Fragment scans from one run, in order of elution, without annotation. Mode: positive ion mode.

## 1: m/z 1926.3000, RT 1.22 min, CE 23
#m/z (Th)	Int.
321.8900	96
349.1143	91
483.0166	84
553.8124	95
815.0511	100
925.1516	85
1123.0784	94

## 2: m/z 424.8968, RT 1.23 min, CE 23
#m/z (Th)	Int.
292.2097	88
319.7344	71
335.6860	100

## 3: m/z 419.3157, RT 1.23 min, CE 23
#m/z (Th)	Int.
106.0311	98
303.3181	93
311.0192	100
349.2994	85

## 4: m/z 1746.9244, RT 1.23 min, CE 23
#m/z (Th)	Int.
172.1188	83
181.1261	88
222.1287	92
266.4013	83
619.7845	80
744.2017	78
765.1204	100
1065.6703	84
1142.5730	78

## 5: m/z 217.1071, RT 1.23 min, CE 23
#m/z (Th)	Int.
155.0705	28
156.1594	24
190.0666	20
194.8410	19
217.1062	100

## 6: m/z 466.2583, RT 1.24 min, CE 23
#m/z (Th)	Int.
77.2908	84
100.3635	93
108.4653	79
116.4924	81
118.1740	100
155.2430	82
217.6663	79

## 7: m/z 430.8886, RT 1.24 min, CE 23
#m/z (Th)	Int.
64.9919	41
103.8478	37
122.1061	43
191.1947	40
221.7629	38
343.9983	44
360.0285	56
361.0267	100

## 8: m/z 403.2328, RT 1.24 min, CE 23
#m/z (Th)	Int.
82.8990	90
125.0159	89
145.9498	89
151.9301	100
262.9244	94

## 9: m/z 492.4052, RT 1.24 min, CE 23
#m/z (Th)	Int.
63.0374	95
77.0788	100
111.1135	89
124.1483	98
176.1375	97
178.9085	83
254.2655	98
293.0392	85
339.0364	99

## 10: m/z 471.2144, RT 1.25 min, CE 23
#m/z (Th)	Int.
92.0595	20
99.8946	23
120.0578	21
140.8323	22
180.1451	22
450.4688	22
471.2124	100

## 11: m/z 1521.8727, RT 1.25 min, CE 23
#m/z (Th)	Int.
162.2448	90
163.2794	84
204.3827	100
213.7087	90
258.8138	76
348.2827	91
383.3762	89

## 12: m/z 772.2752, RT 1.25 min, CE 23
#m/z (Th)	Int.
93.0279	85
107.9669	92
221.0847	100
283.7380	72
369.1216	85
420.0381	87
720.0944	80

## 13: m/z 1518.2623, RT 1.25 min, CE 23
#m/z (Th)	Int.
202.0658	100
329.3485	72
349.4240	63
590.5649	63
972.4451	70
1188.5964	67

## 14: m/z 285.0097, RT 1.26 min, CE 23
#m/z (Th)	Int.
58.0367	93
116.1111	89
123.0391	93
128.9022	94
146.0131	80
155.0186	96
155.0259	83
194.8818	100

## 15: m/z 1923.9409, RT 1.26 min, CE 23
#m/z (Th)	Int.
190.2018	94
312.7500	86
351.8485	87
858.3201	94
873.3096	100
873.5130	87
991.0759	88
1566.7750	98
1702.3145	97

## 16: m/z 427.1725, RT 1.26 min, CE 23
#m/z (Th)	Int.
60.2485	19
72.3566	19
81.6168	17
127.4259	17
128.6769	18
134.0060	21
236.4301	19
253.4522	19
412.2277	21
427.1723	100

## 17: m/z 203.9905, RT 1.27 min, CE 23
#m/z (Th)	Int.
54.0601	10
97.8671	11
124.0139	12
125.0628	10
132.8304	10
135.1481	10
137.1004	10
172.9834	11
202.0654	22
203.9906	100

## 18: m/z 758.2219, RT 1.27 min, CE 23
#m/z (Th)	Int.
88.9781	6
129.0166	4
149.0450	9
167.0562	11
221.0850	14
225.0435	12
239.0952	30
281.0517	25
284.6898	4
295.1033	10
299.0618	100
341.0172	6
355.0701	50
359.0285	30
415.0372	39
429.0887	52
503.1085	69
583.6580	5
758.2277	5

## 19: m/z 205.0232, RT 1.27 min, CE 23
#m/z (Th)	Int.
73.0905	10
88.9778	21
205.0229	100

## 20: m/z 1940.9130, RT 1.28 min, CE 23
#m/z (Th)	Int.
166.6988	71
193.6769	69
206.2391	73
243.4211	74
247.7809	73
264.6866	81
280.3878	74
357.9452	73
367.7365	72
436.1952	99
475.3540	78
511.9955	80
673.9606	79
979.0354	96
1328.0686	100
1720.0916	84

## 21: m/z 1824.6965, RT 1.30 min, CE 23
#m/z (Th)	Int.
260.1467	97
369.1475	100
447.9316	89
541.5309	92
591.2648	82
841.5784	83
843.7937	82
1529.3403	94
1817.0684	93

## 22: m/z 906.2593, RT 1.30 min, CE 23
#m/z (Th)	Int.
128.0394	42
136.9006	40
146.9905	42
302.8763	52
324.8563	41
355.0710	100
427.1535	41
429.0900	99

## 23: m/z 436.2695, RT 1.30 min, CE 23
#m/z (Th)	Int.
55.7353	80
57.1622	91
81.3946	76
82.9915	80
88.9328	80
92.4058	77
142.9056	88
180.2875	100
255.7050	79

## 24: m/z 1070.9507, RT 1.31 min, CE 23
#m/z (Th)	Int.
123.9071	21
203.0852	100
256.2628	22
265.7597	20
349.7306	21
350.0143	24
592.3607	27
682.3848	30
685.7072	20

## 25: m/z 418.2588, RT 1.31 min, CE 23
#m/z (Th)	Int.
52.8359	86
54.2340	93
61.7958	86
66.6134	100
92.1658	85
155.7651	94

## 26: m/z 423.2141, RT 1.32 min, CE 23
#m/z (Th)	Int.
61.9035	8
142.1786	8
169.8757	7
198.0173	8
221.0302	8
383.9430	8
423.2144	100

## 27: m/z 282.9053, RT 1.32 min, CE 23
#m/z (Th)	Int.
57.0582	69
88.9780	100
245.2361	79

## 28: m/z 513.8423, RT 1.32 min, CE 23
#m/z (Th)	Int.
99.9872	86
108.9961	75
143.0186	85
228.8794	100
334.0320	99
433.0754	88

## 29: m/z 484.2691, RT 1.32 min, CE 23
#m/z (Th)	Int.
94.0027	92
143.0127	100
197.9820	98
462.9666	86

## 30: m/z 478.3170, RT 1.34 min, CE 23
#m/z (Th)	Int.
55.0448	86
85.8993	89
200.7765	100
309.9896	96
373.8087	86

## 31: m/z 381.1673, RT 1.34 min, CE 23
#m/z (Th)	Int.
57.9246	6
73.8833	7
98.8610	6
102.8699	6
161.9298	6
365.6719	7
378.3523	8
381.1677	100

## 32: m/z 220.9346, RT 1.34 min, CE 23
#m/z (Th)	Int.
90.9765	100
91.9039	18

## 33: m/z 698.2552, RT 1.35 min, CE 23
#m/z (Th)	Int.
107.9672	28
109.1480	30
120.1544	28
221.0845	57
239.0949	67
240.9074	30
295.1026	100
325.7061	41
355.2355	34
369.1220	59
442.0788	34
454.8388	30

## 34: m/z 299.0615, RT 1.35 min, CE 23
#m/z (Th)	Int.
73.9820	46
189.2259	41
279.9292	51
299.0613	100

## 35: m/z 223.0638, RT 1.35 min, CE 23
#m/z (Th)	Int.
49.9666	13
53.0739	13
124.1061	13
223.0636	100

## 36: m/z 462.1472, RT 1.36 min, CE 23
#m/z (Th)	Int.
70.9902	72
73.5859	74
80.7130	82
126.6606	84
135.9701	75
281.5540	100
344.4639	73

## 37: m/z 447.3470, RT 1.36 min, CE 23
#m/z (Th)	Int.
56.8952	77
77.9426	86
118.0866	87
225.2769	79
276.7416	83
400.9146	83
429.1466	100

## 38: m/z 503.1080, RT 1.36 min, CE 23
#m/z (Th)	Int.
99.9030	30
157.9245	27
167.0549	32
281.0510	45
299.0615	81
415.0369	100

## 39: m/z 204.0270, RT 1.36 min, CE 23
#m/z (Th)	Int.
125.9517	13
141.8717	15
162.8497	13
204.0268	100

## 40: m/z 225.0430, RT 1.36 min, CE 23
#m/z (Th)	Int.
54.9557	24
56.0794	32
172.9880	26
206.7827	24
215.1110	28
225.0431	100

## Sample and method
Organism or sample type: Homo sapiens
Instrument: Thermo Orbitrap Exploris 240
Study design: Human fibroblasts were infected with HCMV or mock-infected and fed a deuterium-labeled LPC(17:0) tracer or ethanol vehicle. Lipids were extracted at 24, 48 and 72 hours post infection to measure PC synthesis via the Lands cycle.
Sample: material: cultured fibroblast cells; time: 48 hours post infection; strain: HFF-hTERT fibroblasts; treatment: mock infection; infection status: Uninfected
Project: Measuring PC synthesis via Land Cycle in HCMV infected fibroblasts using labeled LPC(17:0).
